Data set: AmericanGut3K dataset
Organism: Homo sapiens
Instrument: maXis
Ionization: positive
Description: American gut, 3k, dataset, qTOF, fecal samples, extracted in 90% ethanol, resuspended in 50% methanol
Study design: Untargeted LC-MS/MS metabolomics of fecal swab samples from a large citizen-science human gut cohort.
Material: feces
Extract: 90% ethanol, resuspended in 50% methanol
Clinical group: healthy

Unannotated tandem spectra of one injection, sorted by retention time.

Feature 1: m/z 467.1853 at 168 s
mz: [181.0320, 234.0728, 250.9154, 349.1764, 391.0153, 407.1955, 430.0086, 464.2226, 465.1961, 467.1874]
rel_int: [4, 6, 6, 6, 4, 19, 6, 4, 100, 73]

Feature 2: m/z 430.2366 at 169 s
mz: [87.0451, 89.0608, 103.0396, 131.0674, 133.0852, 147.0644, 177.1135, 191.0903, 415.2531, 416.2535]
rel_int: [18, 70, 31, 11, 53, 10, 22, 9, 100, 10]

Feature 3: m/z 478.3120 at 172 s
mz: [89.0602, 133.0853, 177.1110, 221.1378, 265.1624, 371.2289, 459.2793, 460.2825, 461.2836, 476.3057]
rel_int: [39, 44, 23, 9, 4, 3, 100, 25, 5, 53]

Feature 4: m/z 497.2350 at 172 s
mz: [115.0523, 157.1182, 158.9324, 302.0078, 437.2367, 451.2185, 456.2668, 495.1729, 495.2413, 497.2343]
rel_int: [2, 1, 1, 1, 1, 3, 2, 2, 88, 100]

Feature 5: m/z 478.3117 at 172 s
mz: [89.0603, 133.0855, 177.1114, 221.1371, 265.1628, 459.2802, 460.2837, 461.2846, 476.3063, 478.3105]
rel_int: [31, 36, 20, 7, 4, 100, 22, 5, 58, 3]

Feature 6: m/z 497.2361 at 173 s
mz: [276.9496, 330.1429, 419.2237, 437.2373, 493.9416, 494.8185, 495.1024, 495.1766, 495.2410, 497.2360]
rel_int: [2, 1, 1, 2, 1, 1, 1, 2, 100, 98]

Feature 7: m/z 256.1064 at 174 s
mz: [91.0549, 164.0985, 181.0461, 183.0799, 196.9316, 205.0887, 225.0792, 227.1104, 251.0772, 256.1075]
rel_int: [9, 11, 12, 20, 10, 14, 10, 9, 12, 100]

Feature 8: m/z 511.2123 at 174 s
mz: [117.8639, 151.0705, 231.0683, 239.0116, 241.0873, 451.2060, 464.2409, 509.2172, 509.5276, 511.2115]
rel_int: [8, 9, 6, 6, 7, 9, 8, 100, 6, 80]

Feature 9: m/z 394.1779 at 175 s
mz: [112.0757, 179.1136, 192.9803, 244.0460, 321.0724, 344.0488, 377.0749, 384.1917, 392.1762, 394.1770]
rel_int: [9, 11, 9, 12, 11, 11, 12, 12, 14, 100]

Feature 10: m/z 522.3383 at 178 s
mz: [89.0603, 133.0858, 177.1110, 221.1368, 459.2854, 503.3060, 504.3091, 505.3083, 520.3329, 522.3382]
rel_int: [43, 48, 21, 7, 4, 100, 24, 4, 94, 4]

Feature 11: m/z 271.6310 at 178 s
mz: [89.0603, 145.0167, 161.0678, 163.0274, 183.0760, 207.0515, 227.1016, 233.0687, 249.1154, 251.0806]
rel_int: [14, 12, 12, 15, 15, 31, 40, 20, 100, 37]

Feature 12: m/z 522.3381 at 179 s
mz: [89.0604, 133.0854, 134.0907, 177.1113, 221.1373, 503.3065, 504.3096, 505.3124, 520.3329, 522.3384]
rel_int: [40, 42, 4, 21, 7, 100, 21, 5, 93, 5]
